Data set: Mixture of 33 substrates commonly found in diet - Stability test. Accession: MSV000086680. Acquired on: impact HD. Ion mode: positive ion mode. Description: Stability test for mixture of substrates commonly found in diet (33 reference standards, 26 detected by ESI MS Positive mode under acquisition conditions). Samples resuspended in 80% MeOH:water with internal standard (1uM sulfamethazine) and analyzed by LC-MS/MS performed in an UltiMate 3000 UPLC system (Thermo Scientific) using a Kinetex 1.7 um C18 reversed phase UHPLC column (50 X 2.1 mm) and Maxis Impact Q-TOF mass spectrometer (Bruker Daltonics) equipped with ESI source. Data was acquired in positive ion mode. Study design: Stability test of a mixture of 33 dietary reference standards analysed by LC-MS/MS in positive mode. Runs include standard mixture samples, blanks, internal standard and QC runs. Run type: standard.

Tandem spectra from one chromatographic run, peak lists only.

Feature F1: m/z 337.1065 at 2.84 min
```text
> 275.9907 <55>
> 259.9848 <25>
> 259.0797 <23>
> 258.9832 <29>
> 257.9813 <61>
> 233.9918 <38>
> 217.9893 <54>
> 216.9872 <60>
> 215.9848 <895>
> 200.9616 <36>
> 199.9714 <52>
> 198.9777 <78>
> 197.9753 <1000>
> 196.9529 <43>
> 181.9562 <26>
> 179.9647 <471>
> 178.9474 <26>
> 174.9868 <25>
> 169.0848 <27>
> 164.9223 <39>
> 155.9812 <108>
> 137.9709 <105>
> 129.1011 <24>
> 119.9622 <115>
> 103.9516 <25>
> 102.9487 <24>
> 101.9507 <408>
```

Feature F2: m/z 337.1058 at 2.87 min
```text
> 275.9878 <71>
> 260.9791 <23>
> 258.9869 <43>
> 257.9771 <80>
> 217.9882 <35>
> 216.9836 <40>
> 215.9856 <974>
> 200.9644 <54>
> 199.9724 <58>
> 198.9823 <71>
> 197.9749 <1000>
> 197.9381 <28>
> 196.9582 <29>
> 182.9489 <35>
> 179.9646 <367>
> 173.9893 <28>
> 155.9821 <91>
> 152.9670 <36>
> 150.9504 <24>
> 137.9704 <92>
> 134.9566 <27>
> 119.9608 <174>
> 110.0756 <23>
> 109.1028 <31>
> 101.9511 <436>
> 101.0600 <22>
> 79.0232 <37>
```

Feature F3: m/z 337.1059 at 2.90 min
```text
> 337.1062 <28>
> 277.0011 <33>
> 275.9907 <74>
> 258.9833 <61>
> 257.9822 <91>
> 233.9961 <28>
> 219.9728 <34>
> 218.9738 <41>
> 217.9799 <60>
> 216.9895 <50>
> 215.9856 <984>
> 200.9606 <50>
> 199.9726 <38>
> 198.9840 <102>
> 197.9748 <1000>
> 196.9609 <55>
> 182.9496 <33>
> 180.9635 <40>
> 179.9648 <351>
> 178.9463 <45>
> 173.9935 <30>
> 164.9379 <48>
> 155.9804 <113>
> 137.9712 <116>
> 119.9608 <223>
> 101.9508 <492>
```

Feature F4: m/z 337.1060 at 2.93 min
```text
> 337.1100 <25>
> 275.9892 <58>
> 259.9759 <33>
> 258.9933 <23>
> 257.9797 <36>
> 234.9883 <31>
> 233.9952 <28>
> 219.9787 <22>
> 217.9824 <60>
> 216.9867 <53>
> 215.9848 <1000>
> 200.9646 <31>
> 199.9785 <73>
> 198.9799 <85>
> 197.9744 <875>
> 196.9563 <24>
> 182.9499 <31>
> 180.9691 <41>
> 179.9636 <339>
> 178.9467 <72>
> 164.9401 <23>
> 155.9825 <103>
> 137.9721 <92>
> 119.9607 <201>
> 101.9513 <445>
```

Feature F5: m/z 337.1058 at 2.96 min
```text
> 275.9880 <87>
> 257.9788 <55>
> 217.9843 <44>
> 216.9889 <97>
> 215.9858 <982>
> 200.9624 <39>
> 199.9769 <30>
> 198.9860 <108>
> 197.9755 <1000>
> 196.9581 <39>
> 181.9639 <27>
> 180.9715 <25>
> 179.9656 <379>
> 178.9460 <25>
> 178.9095 <25>
> 156.0755 <22>
> 155.9812 <115>
> 152.9660 <25>
> 137.9721 <78>
> 119.9613 <213>
> 101.9515 <473>
> 79.0218 <25>
```

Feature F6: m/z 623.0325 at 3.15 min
```text
> 623.0319 <1000>
> 559.0189 <36>
> 558.0168 <289>
> 541.0058 <87>
> 540.0066 <782>
> 477.9890 <308>
> 475.9942 <150>
> 455.9877 <140>
> 415.9729 <101>
> 413.9772 <73>
> 393.9717 <147>
> 351.9615 <41>
> 331.9557 <72>
> 289.9433 <40>
> 269.9384 <34>
```

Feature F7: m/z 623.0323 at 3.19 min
```text
> 623.0317 <1000>
> 558.0159 <312>
> 541.0097 <80>
> 540.0065 <826>
> 477.9883 <313>
> 475.9917 <156>
> 457.9848 <56>
> 455.9884 <168>
> 415.9725 <123>
> 413.9768 <114>
> 393.9714 <167>
> 353.9550 <42>
> 351.9603 <60>
> 331.9556 <84>
> 289.9444 <38>
> 287.9485 <40>
```

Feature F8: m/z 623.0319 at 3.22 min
```text
> 623.0322 <1000>
> 558.0172 <296>
> 541.0112 <90>
> 540.0065 <778>
> 477.9902 <293>
> 475.9946 <192>
> 457.9818 <38>
> 455.9882 <146>
> 415.9716 <113>
> 413.9790 <125>
> 395.9675 <36>
> 393.9714 <150>
> 351.9614 <65>
> 331.9552 <74>
> 289.9450 <42>
```

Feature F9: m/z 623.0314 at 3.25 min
```text
> 623.0318 <1000>
> 558.0167 <288>
> 541.0122 <103>
> 540.0061 <780>
> 478.9886 <36>
> 477.9891 <352>
> 475.9941 <164>
> 457.9820 <49>
> 455.9890 <139>
> 415.9727 <114>
> 413.9776 <83>
> 393.9703 <129>
> 351.9610 <61>
> 331.9554 <72>
> 329.9572 <38>
> 290.9285 <36>
> 289.9431 <42>
```

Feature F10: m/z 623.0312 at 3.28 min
```text
> 623.0320 <1000>
> 558.0159 <276>
> 541.0102 <111>
> 540.0070 <799>
> 477.9890 <308>
> 475.9937 <172>
> 457.9848 <48>
> 455.9885 <163>
> 415.9721 <114>
> 413.9754 <109>
> 395.9660 <41>
> 393.9705 <159>
> 351.9609 <67>
> 331.9537 <82>
> 289.9447 <49>
```

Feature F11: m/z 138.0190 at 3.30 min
```text
> 125.0110 <201>
> 118.0153 <49>
> 116.0056 <230>
> 110.0125 <48>
> 109.9914 <40>
> 109.0153 <56>
> 108.9955 <73>
> 104.0156 <356>
> 100.9991 <54>
> 96.9972 <41>
> 96.0049 <63>
> 95.0100 <1000>
> 88.0002 <52>
> 86.0059 <118>
> 79.0225 <268>
> 76.9995 <94>
> 68.9845 <48>
> 64.0001 <85>
```

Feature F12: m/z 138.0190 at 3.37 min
```text
> 125.0119 <55>
> 117.9974 <76>
> 116.9992 <43>
> 116.0061 <176>
> 110.0115 <30>
> 109.9885 <52>
> 108.0193 <43>
> 104.0140 <266>
> 97.0084 <53>
> 96.9954 <61>
> 96.0032 <35>
> 95.0103 <1000>
> 87.0020 <44>
> 86.0045 <173>
> 79.0218 <176>
> 77.0010 <38>
```

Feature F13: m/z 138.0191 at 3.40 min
```text
> 125.0115 <330>
> 116.0062 <304>
> 106.9986 <53>
> 105.0083 <58>
> 104.0146 <528>
> 101.9984 <85>
> 101.1099 <50>
> 97.0061 <74>
> 96.0074 <129>
> 95.0101 <1000>
> 86.9941 <58>
> 86.0048 <422>
> 79.0238 <169>
> 77.9892 <49>
> 77.0008 <100>
> 61.0145 <71>
```

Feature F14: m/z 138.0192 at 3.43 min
```text
> 129.0046 <66>
> 125.0107 <365>
> 118.9930 <55>
> 117.9991 <165>
> 117.0047 <66>
> 116.0067 <375>
> 104.0152 <794>
> 100.0054 <53>
> 95.0107 <1000>
> 86.0053 <422>
> 79.0229 <308>
> 77.9904 <58>
> 76.9986 <70>
> 63.9994 <79>
> 62.9920 <92>
```

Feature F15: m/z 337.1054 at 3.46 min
```text
> 337.1052 <28>
> 275.9913 <63>
> 261.0013 <29>
> 258.9691 <32>
> 257.9794 <55>
> 233.9939 <25>
> 219.9806 <33>
> 217.9826 <50>
> 216.9877 <93>
> 215.9858 <1000>
> 201.9643 <25>
> 200.9657 <42>
> 199.9718 <81>
> 198.9809 <33>
> 197.9748 <804>
> 196.9578 <45>
> 182.9550 <33>
> 181.9619 <42>
> 179.9652 <325>
> 155.9829 <124>
> 137.9707 <98>
> 119.9624 <188>
> 101.9515 <377>
```

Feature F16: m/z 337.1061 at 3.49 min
```text
> 337.1051 <79>
> 275.9860 <31>
> 257.9798 <67>
> 233.9955 <48>
> 217.9859 <79>
> 216.9918 <51>
> 215.9860 <1000>
> 200.9581 <52>
> 199.9719 <59>
> 198.9762 <30>
> 197.9762 <940>
> 196.9583 <33>
> 183.9541 <30>
> 182.9459 <40>
> 179.9646 <391>
> 164.9439 <39>
> 155.9822 <87>
> 137.9714 <97>
> 119.9626 <284>
> 101.9511 <489>
```

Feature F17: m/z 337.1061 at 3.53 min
```text
> 258.9887 <25>
> 257.9781 <43>
> 217.9824 <36>
> 216.9863 <28>
> 215.9854 <981>
> 200.9635 <48>
> 199.9704 <61>
> 198.9785 <49>
> 197.9745 <1000>
> 196.9554 <42>
> 181.9607 <44>
> 179.9651 <450>
> 155.9813 <105>
> 152.9861 <26>
> 137.9721 <198>
> 119.9616 <229>
> 101.9508 <501>
```

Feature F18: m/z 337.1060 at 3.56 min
```text
> 337.1029 <53>
> 335.1790 <43>
> 257.9777 <51>
> 217.9834 <50>
> 216.9913 <33>
> 215.9863 <857>
> 198.9793 <70>
> 197.9752 <1000>
> 196.9562 <51>
> 194.9997 <33>
> 182.9528 <69>
> 181.9602 <64>
> 179.9649 <474>
> 164.9406 <58>
> 155.9850 <83>
> 152.9662 <36>
> 137.9712 <90>
> 119.9605 <260>
> 101.9510 <397>
```

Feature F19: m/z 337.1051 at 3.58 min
```text
> 285.0054 <32>
> 275.9909 <37>
> 217.9763 <48>
> 216.9861 <55>
> 215.9863 <1000>
> 200.9604 <62>
> 199.9709 <83>
> 198.9767 <67>
> 197.9754 <958>
> 182.9516 <76>
> 179.9651 <501>
> 174.9913 <29>
> 164.9420 <36>
> 157.0538 <59>
> 155.9823 <125>
> 137.9721 <260>
> 137.0596 <39>
> 119.9595 <177>
> 101.9508 <523>
> 84.0825 <28>
```

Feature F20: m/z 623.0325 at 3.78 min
```text
> 623.0332 <1000>
> 558.0156 <279>
> 541.0095 <99>
> 540.0062 <726>
> 477.9895 <274>
> 475.9955 <149>
> 457.9821 <44>
> 455.9878 <161>
> 415.9739 <104>
> 413.9771 <102>
> 393.9714 <150>
> 353.9564 <46>
> 351.9629 <46>
> 331.9545 <88>
> 289.9429 <46>
> 287.9471 <39>
```

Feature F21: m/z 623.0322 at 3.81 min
```text
> 623.0324 <1000>
> 558.0172 <295>
> 541.0098 <92>
> 540.0068 <830>
> 478.9873 <42>
> 477.9897 <319>
> 475.9928 <209>
> 455.9883 <155>
> 415.9716 <116>
> 413.9764 <109>
> 393.9715 <195>
> 373.9637 <48>
> 353.9560 <41>
> 351.9620 <80>
> 331.9539 <82>
> 289.9431 <50>
```

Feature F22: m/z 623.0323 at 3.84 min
```text
> 623.0313 <1000>
> 559.0211 <41>
> 558.0157 <281>
> 541.0092 <94>
> 540.0059 <819>
> 477.9892 <317>
> 475.9938 <180>
> 457.9844 <35>
> 455.9873 <145>
> 415.9737 <113>
> 413.9780 <120>
> 393.9704 <154>
> 353.9568 <42>
> 351.9604 <49>
> 331.9544 <73>
> 291.9389 <36>
> 289.9443 <51>
```

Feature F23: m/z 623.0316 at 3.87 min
```text
> 623.0325 <1000>
> 559.0193 <38>
> 558.0157 <265>
> 541.0104 <85>
> 540.0062 <807>
> 477.9895 <317>
> 475.9934 <158>
> 455.9883 <137>
> 415.9723 <104>
> 413.9759 <98>
> 393.9703 <167>
> 351.9596 <66>
> 331.9535 <82>
> 289.9420 <41>
```

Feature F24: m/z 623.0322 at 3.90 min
```text
> 623.0325 <1000>
> 558.0173 <311>
> 541.0098 <107>
> 540.0059 <851>
> 478.9848 <44>
> 477.9897 <309>
> 475.9934 <195>
> 457.9804 <52>
> 455.9877 <147>
> 415.9732 <108>
> 413.9775 <109>
> 393.9703 <167>
> 373.9644 <40>
> 353.9557 <48>
> 351.9610 <69>
> 331.9543 <88>
> 289.9440 <68>
```

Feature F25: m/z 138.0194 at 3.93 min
```text
> 125.0110 <309>
> 117.9995 <82>
> 117.0008 <65>
> 116.0046 <113>
> 109.9869 <58>
> 104.0153 <220>
> 96.9957 <82>
> 95.0099 <1000>
> 91.0551 <57>
> 86.9944 <85>
> 86.0050 <233>
> 79.0234 <258>
> 76.9998 <74>
> 59.9915 <61>
```

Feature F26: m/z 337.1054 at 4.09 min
```text
> 337.1081 <45>
> 275.9883 <51>
> 257.9821 <39>
> 219.9734 <28>
> 217.9834 <68>
> 215.9857 <1000>
> 200.9596 <39>
> 199.9725 <53>
> 198.9839 <33>
> 197.9751 <851>
> 181.9637 <50>
> 179.9651 <450>
> 164.9417 <26>
> 155.9814 <47>
> 137.9733 <69>
> 119.9619 <157>
> 101.9510 <405>
```

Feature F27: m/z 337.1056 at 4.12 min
```text
> 275.9872 <28>
> 257.9777 <62>
> 233.9929 <36>
> 217.9790 <28>
> 216.9901 <43>
> 215.9857 <969>
> 199.9715 <60>
> 198.9800 <71>
> 197.9758 <1000>
> 182.9563 <49>
> 179.9641 <435>
> 155.9824 <138>
> 137.9707 <110>
> 137.0122 <41>
> 119.9603 <204>
> 101.9512 <454>
```

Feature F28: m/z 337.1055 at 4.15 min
```text
> 337.1059 <78>
> 335.1877 <42>
> 275.9824 <80>
> 258.9843 <55>
> 257.9806 <148>
> 217.9886 <37>
> 216.9884 <37>
> 215.9855 <1000>
> 200.9675 <57>
> 199.9739 <101>
> 197.9752 <910>
> 182.9485 <69>
> 179.9645 <453>
> 155.9807 <99>
> 137.9697 <61>
> 119.9607 <229>
> 101.9504 <535>
```

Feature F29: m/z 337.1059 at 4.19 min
```text
> 337.1061 <88>
> 294.0573 <30>
> 275.9908 <39>
> 259.9717 <34>
> 257.9837 <110>
> 217.9824 <62>
> 216.9923 <39>
> 215.9863 <798>
> 200.9631 <41>
> 199.9746 <83>
> 198.9793 <42>
> 197.9756 <1000>
> 180.9606 <40>
> 179.9654 <490>
> 155.9801 <38>
> 137.9720 <113>
> 119.9623 <219>
> 105.9409 <46>
> 101.9510 <356>
```

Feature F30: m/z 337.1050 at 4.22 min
```text
> 279.1206 <42>
> 275.9899 <64>
> 257.9803 <117>
> 233.9965 <55>
> 217.9812 <58>
> 216.9908 <56>
> 215.9858 <1000>
> 213.0038 <47>
> 200.9614 <44>
> 199.9694 <62>
> 198.9852 <52>
> 197.9749 <877>
> 181.9572 <62>
> 180.9657 <79>
> 179.9649 <466>
> 164.9473 <39>
> 155.9819 <107>
> 137.9715 <228>
> 119.9624 <227>
> 105.9445 <42>
> 101.9514 <364>
```

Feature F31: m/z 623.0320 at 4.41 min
```text
> 623.0322 <1000>
> 558.0158 <279>
> 541.0102 <105>
> 540.0063 <773>
> 477.9898 <298>
> 475.9931 <177>
> 457.9832 <46>
> 455.9875 <161>
> 415.9723 <103>
> 413.9792 <110>
> 393.9710 <175>
> 351.9595 <66>
> 336.1202 <62>
> 331.9551 <60>
> 289.9425 <41>
```

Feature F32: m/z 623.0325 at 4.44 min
```text
> 623.0330 <1000>
> 558.0174 <319>
> 541.0071 <101>
> 540.0067 <800>
> 477.9896 <332>
> 475.9932 <153>
> 457.9832 <57>
> 455.9871 <132>
> 415.9730 <144>
> 413.9783 <123>
> 393.9712 <165>
> 353.9576 <40>
> 351.9614 <65>
> 331.9542 <77>
> 289.9446 <60>
```

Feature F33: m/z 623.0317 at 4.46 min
```text
> 623.0317 <1000>
> 558.0167 <331>
> 541.0096 <95>
> 540.0063 <884>
> 478.9911 <38>
> 477.9894 <333>
> 475.9930 <196>
> 457.9829 <64>
> 455.9866 <170>
> 415.9725 <132>
> 413.9768 <130>
> 393.9720 <199>
> 391.9737 <35>
> 353.9566 <50>
> 351.9605 <66>
> 333.9502 <38>
> 331.9559 <97>
> 289.9442 <62>
> 287.9466 <35>
```

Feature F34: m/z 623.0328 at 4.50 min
```text
> 623.0319 <1000>
> 558.0164 <271>
> 541.0078 <93>
> 540.0067 <827>
> 478.9882 <46>
> 477.9893 <323>
> 475.9931 <162>
> 457.9832 <47>
> 455.9886 <129>
> 415.9734 <130>
> 413.9767 <85>
> 393.9706 <148>
> 353.9546 <38>
> 351.9632 <47>
> 331.9532 <80>
> 289.9442 <40>
```

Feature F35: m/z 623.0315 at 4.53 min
```text
> 623.0325 <1000>
> 558.0165 <279>
> 541.0090 <89>
> 540.0062 <838>
> 478.9871 <45>
> 477.9900 <327>
> 475.9943 <166>
> 457.9869 <52>
> 455.9885 <139>
> 415.9722 <96>
> 413.9772 <119>
> 393.9711 <155>
> 373.9653 <38>
> 351.9607 <78>
> 331.9557 <65>
> 289.9433 <39>
```

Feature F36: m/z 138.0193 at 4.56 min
```text
> 126.0130 <55>
> 125.0100 <199>
> 116.0061 <220>
> 109.0003 <47>
> 108.0155 <68>
> 105.0092 <42>
> 104.0151 <425>
> 96.0115 <120>
> 95.0103 <1000>
> 91.0560 <41>
> 86.9939 <50>
> 86.0050 <338>
> 79.0226 <133>
> 76.9994 <55>
> 67.9946 <50>
```

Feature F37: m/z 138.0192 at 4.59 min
```text
> 125.0117 <207>
> 120.0036 <52>
> 119.0380 <64>
> 117.9994 <66>
> 116.9925 <46>
> 116.0060 <411>
> 108.0155 <68>
> 104.0153 <179>
> 101.0059 <43>
> 100.0026 <57>
> 96.0056 <85>
> 95.0101 <1000>
> 91.0562 <48>
> 88.0058 <54>
> 86.9965 <60>
> 86.0054 <288>
> 79.0235 <202>
> 67.9945 <40>
> 62.9915 <92>
```

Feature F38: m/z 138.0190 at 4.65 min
```text
> 125.0118 <258>
> 118.9999 <70>
> 118.0020 <85>
> 117.0035 <110>
> 116.0057 <332>
> 108.0160 <71>
> 104.0141 <235>
> 96.0022 <118>
> 95.0102 <1000>
> 86.9965 <98>
> 86.0050 <539>
> 79.0241 <165>
> 76.9974 <57>
```

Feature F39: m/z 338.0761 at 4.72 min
```text
> 275.9847 <52>
> 257.9793 <68>
> 217.9847 <81>
> 215.9862 <541>
> 200.9586 <66>
> 199.9699 <139>
> 197.9753 <1000>
> 179.9648 <236>
> 155.9886 <52>
> 119.9610 <186>
> 101.9504 <424>
```

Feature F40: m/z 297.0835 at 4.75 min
```text
> 285.0356 <101>
> 284.0294 <184>
> 283.0309 <1000>
> 282.0438 <53>
> 281.0536 <279>
> 268.9952 <70>
> 268.0005 <133>
> 267.0014 <409>
> 266.0179 <63>
> 265.0226 <174>
> 247.0220 <67>
> 236.9843 <141>
> 227.0227 <105>
> 226.0436 <64>
> 225.0423 <512>
> 224.9601 <51>
> 209.0156 <47>
> 197.9756 <55>
> 174.9874 <67>
> 123.1189 <52>
> 122.1032 <53>
> 119.9603 <49>
> 109.1049 <48>
> 91.0577 <76>
> 81.0720 <47>
```
